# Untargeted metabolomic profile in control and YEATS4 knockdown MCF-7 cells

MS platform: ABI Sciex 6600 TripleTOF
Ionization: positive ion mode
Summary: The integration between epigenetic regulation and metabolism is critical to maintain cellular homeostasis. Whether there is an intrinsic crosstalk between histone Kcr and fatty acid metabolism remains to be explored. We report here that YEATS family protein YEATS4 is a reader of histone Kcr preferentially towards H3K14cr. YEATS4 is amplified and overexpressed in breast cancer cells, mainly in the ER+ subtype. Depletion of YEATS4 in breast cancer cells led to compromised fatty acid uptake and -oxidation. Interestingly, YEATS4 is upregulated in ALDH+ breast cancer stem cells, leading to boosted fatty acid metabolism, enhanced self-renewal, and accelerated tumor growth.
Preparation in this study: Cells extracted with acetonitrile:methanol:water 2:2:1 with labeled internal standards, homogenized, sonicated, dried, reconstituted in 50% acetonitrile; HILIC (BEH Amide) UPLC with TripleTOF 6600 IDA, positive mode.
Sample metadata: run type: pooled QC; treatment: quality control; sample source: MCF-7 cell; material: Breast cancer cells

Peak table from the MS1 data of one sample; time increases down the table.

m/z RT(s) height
413.949 338 7.6e3
202.013 338 7.2e3
554.001 338 7.1e3
318.913 338 6.7e3
141.989 338 5.6e3
577.964 338 5.5e3
448.033 338 5.3e3
291.986 338 5.2e3
453.943 338 5.2e3
511.990 338 4.0e3
535.951 338 3.6e3
519.920 338 3.0e3
601.924 338 3.0e3
387.087 338 2.9e3
473.971 338 2.7e3
531.038 338 2.6e3
327.064 338 2.5e3
637.005 338 2.0e3
212.942 338 1.8e3
309.997 338 1.6e3
347.977 339 1.4e4
257.018 339 1.3e4
322.993 339 1.2e4
225.975 339 8.3e3
261.052 339 8.0e3
362.987 339 7.7e3
404.999 339 7.5e3
283.037 339 6.9e3
160.000 339 5.3e3
428.960 339 5.2e3
415.929 339 4.0e3
449.028 339 4.0e3
420.011 339 3.5e3
444.995 339 3.5e3
688.275 339 3.3e3
468.957 339 3.0e3
490.965 339 2.8e3
477.930 339 2.6e3
512.946 339 2.5e3
151.052 339 2.5e3
389.003 339 2.3e3
406.979 339 1.8e3
464.039 339 1.7e3
360.008 339 1.6e3
656.339 340 9.7e3
76.041 340 7.5e3
197.096 340 6.7e3
678.322 340 6.7e3
650.759 340 6.5e3
81.047 340 4.1e3
617.785 340 4.0e3
710.290 340 3.9e3
692.753 340 3.7e3
117.069 340 2.8e3
139.102 340 2.5e3
278.001 340 1.8e3
406.146 340 5.0e3
572.222 340 3.1e3
681.760 340 1.9e3
436.246 341 4.7e3
103.041 341 3.2e3
180.984 341 1.9e3
332.205 341 1.7e3
138.070 342 9.1e3
244.103 342 8.6e3
339.140 342 5.6e3
931.426 342 5.0e3
488.199 342 4.8e3
96.058 342 2.4e3
953.410 342 2.0e3
849.493 342 1.8e3
499.192 342 1.8e3
160.102 342 1.6e3
558.719 342 1.6e3
218.052 342 1.6e3
367.158 343 6.4e3
305.080 343 5.3e3
385.270 343 2.7e3
299.128 343 1.7e3
317.681 343 1.7e3
348.082 343 1.6e3
188.042 343 1.5e4
110.074 343 1.2e4
166.059 343 1.1e4
175.124 343 7.8e3
90.057 343 7.6e3
149.028 343 5.6e3
210.024 343 3.2e3
180.082 343 3.0e3
345.237 343 2.5e3
721.304 343 2.4e3
130.072 343 2.4e3
152.074 343 1.9e3
178.064 343 1.7e3
886.426 343 1.6e3
83.062 344 1.5e4
371.206 344 7.7e3
118.089 344 6.7e3
283.112 344 4.5e3
601.357 344 2.0e3
375.248 344 1.8e3
393.188 344 1.8e3
213.105 344 1.8e3
288.177 345 5.5e3
70.067 345 3.6e3
854.050 345 3.1e3
861.709 345 2.4e3
735.409 345 2.2e3
402.110 345 2.2e3
380.126 345 1.9e3
540.258 345 1.7e3
806.888 345 1.6e3
365.119 346 1.2e4
497.180 346 7.7e3
971.367 346 7.5e3
263.084 346 6.7e3
486.187 346 5.9e3
440.192 346 5.3e3
136.066 346 5.2e3
116.073 346 4.0e3
630.385 346 3.8e3
289.058 346 3.6e3
256.103 346 3.4e3
279.103 346 2.5e3
174.093 346 2.4e3
258.119 346 2.2e3
418.208 346 2.0e3
927.403 346 1.8e3
278.086 346 1.7e3
150.043 346 1.7e3
399.159 346 1.7e3
855.048 346 1.6e3
310.188 346 1.6e3
733.327 347 1.2e4
744.316 347 1.0e4
297.128 347 5.2e3
405.213 347 4.6e3
275.146 347 3.8e3
249.062 347 2.8e3
284.144 347 2.7e3
206.062 347 2.1e3
257.133 347 1.8e3
427.197 347 1.7e3
248.103 348 6.8e3
543.137 348 8.8e3
611.192 348 7.7e3
375.079 348 6.1e3
435.224 348 3.2e3
527.666 348 2.6e3
619.182 348 2.2e3
535.150 348 1.6e3
689.203 349 1.6e4
1031.339 349 1.4e4
521.145 349 1.2e4
477.179 349 1.1e4
857.263 349 1.0e4
337.121 349 9.1e3
1025.323 349 8.5e3
315.128 349 7.8e3
499.163 349 7.3e3
524.153 349 7.0e3
207.021 349 6.8e3
673.226 349 6.5e3
608.183 349 6.3e3
692.214 349 6.3e3
711.196 349 5.8e3
776.240 349 5.7e3
779.252 349 5.0e3
879.256 349 5.0e3
129.662 349 4.5e3
1199.399 349 4.1e3
505.168 349 4.0e3
457.208 349 3.9e3
841.283 349 3.6e3
695.722 349 3.5e3
1047.311 349 3.3e3
1193.378 349 3.3e3
705.178 349 2.9e3
146.637 349 2.9e3
703.208 349 2.3e3
947.306 349 2.3e3
1009.341 349 2.1e3
787.237 349 2.1e3
1028.329 349 2.0e3
461.203 349 2.0e3
1041.297 349 2.0e3
944.804 349 2.0e3
605.176 349 1.9e3
873.236 349 1.9e3
863.781 349 1.9e3
167.027 349 1.8e3
684.227 349 1.8e3
293.155 349 1.6e3
353.087 350 1.1e4
406.148 350 6.1e3
252.104 350 5.4e3
112.042 350 2.5e3
860.776 350 2.3e3
402.163 350 1.8e3
516.166 350 1.7e3
